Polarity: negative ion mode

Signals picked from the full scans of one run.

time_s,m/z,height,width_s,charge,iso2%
50,127.053,1.9e2,2,-,-
51,245.047,5.3e2,4,-,-
51,195.053,1.9e2,3,-,-
51,128.039,1.1e2,4,-,-
51,162.942,1.4e3,2,-,-
51,573.710,1.3e2,2,-,-
51,259.026,1.0e2,6,-,-
52,703.959,1.2e2,4,-,-
52,738.937,8.3e1,4,-,-
52,603.010,1.4e2,5,-,-
53,353.092,1.4e2,2,-,-
53,165.044,9.2e1,5,-,-
54,309.068,9.9e1,3,-,-
54,513.128,8.5e1,3,-,-
54,261.077,1.6e2,6,-,-
55,316.746,2.9e2,4,-,-
55,318.744,1.4e2,4,-,-
55,126.910,9.7e1,5,-,-
55,565.051,6.4e2,13,1,6
55,606.081,1.5e2,5,-,-
55,700.982,8.8e1,3,-,-
56,575.005,2.9e2,4,-,-
56,232.893,2.8e2,4,-,-
56,439.079,2.1e3,3,-,-
56,404.108,7.1e2,2,-,-
56,377.088,7.0e2,2,1,-
56,1161.272,3.6e2,2,1,29
56,194.936,1.7e2,3,-,-
56,1297.200,1.3e2,3,-,-
57,437.052,2.6e3,3,-,-
57,778.160,1.9e3,2,-,-
57,873.095,1.2e3,2,-,-
57,424.031,9.7e2,2,-,-
57,341.111,9.2e2,3,-,-
57,859.082,7.3e2,2,1,-
57,940.215,7.2e2,2,1,26
57,764.145,5.4e2,2,-,-
57,601.137,4.9e2,2,-,-
57,780.160,4.6e2,2,-,-
57,566.161,4.2e2,3,1,-
57,875.092,4.0e2,2,-,-
57,175.027,3.7e2,6,-,-
57,557.961,2.4e2,5,-,-
57,1253.173,2.4e2,2,1,-
57,782.198,1.9e2,2,-,-
57,209.070,1.9e2,3,-,-
57,342.120,1.8e2,2,-,-
57,1256.199,1.7e2,2,-,-
57,1080.217,1.6e2,2,-,-
57,1004.220,1.3e2,3,-,-
57,643.175,1.3e2,3,-,-
57,539.143,1.2e2,4,-,-
57,760.087,1.1e2,2,-,-
57,537.999,1.0e2,4,-,-
57,535.042,9.3e1,11,-,-
57,911.050,2.5e3,2,1,42
57,897.037,1.0e3,2,1,42
57,337.082,2.4e2,3,-,-
57,1099.157,1.9e2,2,-,-
57,876.109,1.4e2,3,-,-
57,1388.059,1.4e2,3,-,-
57,1012.009,1.2e2,2,-,-
57,503.167,1.2e2,3,-,-
57,179.061,9.3e1,3,-,-
58,571.971,8.8e2,6,-,-
58,573.970,2.8e2,5,-,-
58,1046.984,2.4e2,3,1,56
58,540.055,1.9e2,3,-,-
58,1032.968,1.0e2,2,-,-
58,115.006,2.0e2,18,-,-
58,952.046,1.2e2,4,1,51
58,1049.994,9.1e1,5,1,-
59,707.898,2.0e2,6,-,-
60,133.017,2.2e2,12,-,-
60,709.900,8.7e1,6,-,-
60,913.039,1.2e2,2,-,-
60,710.904,8.1e1,4,-,-
61,566.058,9.1e1,8,-,-
78,557.954,9.4e1,5,-,-
78,424.030,8.3e2,3,1,-
78,423.036,7.3e2,3,-,-
78,883.022,1.9e2,3,-,-
78,358.032,1.8e2,4,-,-
78,557.965,9.6e1,3,-,-
79,643.178,8.0e1,9,-,-
80,337.083,2.5e2,5,-,-
81,390.055,8.8e1,4,1,-
81,390.061,8.0e1,5,-,-
86,288.070,8.3e1,8,-,-
87,358.994,2.2e2,9,-,-
87,360.000,1.9e2,9,-,-
87,651.121,8.8e1,7,-,-
87,344.039,2.2e2,9,-,-
87,667.083,1.7e2,7,1,-
87,143.049,9.0e1,8,-,-
88,306.078,8.4e2,8,-,-
88,272.092,2.5e2,6,1,-
88,254.081,1.6e2,8,1,-
88,307.086,1.6e2,7,-,-
88,666.075,1.9e2,7,-,-
88,781.081,1.2e2,6,-,-
88,308.081,8.4e1,6,-,-
92,540.057,3.1e2,6,1,5
97,436.015,4.1e3,9,-,-
97,438.040,1.9e3,12,-,-
97,911.053,8.2e2,8,1,43
97,874.098,9.9e1,5,-,-
97,873.096,2.9e2,6,1,35
97,586.929,8.9e1,6,1,-
97,516.006,8.9e1,5,-,-
98,437.052,2.0e3,11,-,-
98,372.046,6.4e2,8,1,13
98,436.545,4.6e2,5,1,-
98,439.051,3.3e2,12,-,-
98,436.676,2.5e2,4,-,-
98,436.363,2.4e2,4,1,-
98,534.967,1.9e2,10,-,-
98,897.059,1.4e2,7,-,-
98,1364.067,1.1e2,5,1,61
98,926.007,2.9e2,7,1,37
98,440.052,2.0e2,10,-,-
98,895.077,1.1e2,7,1,-
100,604.966,1.4e2,5,-,-
101,590.007,8.1e1,5,-,-
110,330.126,8.7e1,3,1,-
112,763.221,3.0e2,3,1,-
113,611.147,9.6e2,4,1,15
113,664.064,1.0e2,3,-,-
114,665.071,9.6e1,5,1,34
114,513.150,2.0e2,5,1,-
116,1241.388,8.8e1,3,1,-
118,515.169,1.6e2,4,-,-
118,645.194,1.3e2,4,1,-
119,763.218,2.8e2,3,1,-
120,451.064,9.3e2,4,-,-
121,452.058,9.1e2,4,1,8
121,386.063,1.8e2,4,-,-
121,548.981,1.2e2,4,1,25
121,647.209,1.3e2,4,-,-
123,685.189,1.3e2,3,-,-
124,568.090,1.7e2,4,-,-
126,645.189,1.4e2,3,-,-
131,340.132,1.0e2,3,-,-
134,500.146,1.4e2,4,-,-
139,536.116,5.4e2,3,-,-
143,418.091,2.3e2,4,1,15
144,464.074,1.0e3,3,1,21
145,224.060,2.2e2,3,-,-
148,303.076,2.4e2,3,-,-
150,309.125,2.2e2,3,-,-
155,406.033,9.9e2,3,1,17
155,463.052,3.8e2,3,1,15
155,422.029,1.7e2,4,1,-
156,477.032,2.7e2,5,1,-
159,382.104,9.4e1,2,-,-
160,315.078,1.1e2,3,-,-
161,374.063,2.3e2,2,1,-
173,479.092,8.4e2,3,-,-
173,480.089,7.5e2,3,1,9
173,577.009,1.5e2,3,-,-
175,385.119,8.5e1,3,-,-
179,727.196,3.9e2,3,1,-
187,518.969,2.9e2,5,-,-
188,841.107,8.7e2,3,1,39
188,500.009,7.1e2,3,-,-
188,863.089,3.0e2,4,1,-
188,879.063,2.1e2,3,-,-
188,502.009,1.7e2,3,-,-
188,814.062,1.3e2,3,1,-
188,419.399,9.6e1,3,-,-
188,421.055,3.2e3,4,-,-
188,420.355,1.3e3,3,-,-
188,894.018,8.8e2,3,1,36
188,1316.084,6.0e2,2,-,-
188,1318.087,4.5e2,3,1,44
188,423.058,3.5e2,5,-,-
188,865.070,3.4e2,3,1,30
188,421.352,1.8e2,3,-,-
188,761.146,1.5e2,3,1,-
188,421.530,1.4e2,2,-,-
188,259.017,1.3e2,3,-,-
188,178.039,9.9e1,3,-,-
188,881.061,9.1e1,3,1,-
189,452.034,8.4e1,3,-,-
189,436.046,8.9e2,6,1,18
190,323.135,9.7e2,2,-,-
190,324.144,1.8e2,3,-,-
193,285.060,9.9e2,4,-,-
193,429.990,1.0e2,3,-,-
193,384.992,8.2e1,4,-,-
198,551.179,1.5e2,3,1,-
203,591.026,3.2e2,3,1,-
204,493.100,2.8e3,3,-,-
204,494.107,2.5e3,3,-,-
204,428.112,3.0e2,3,1,17
204,496.113,2.2e2,3,-,-
204,492.636,1.8e2,3,-,-
204,1038.136,1.4e2,2,-,-
204,940.174,5.3e2,3,-,-
204,993.083,3.2e2,3,-,-
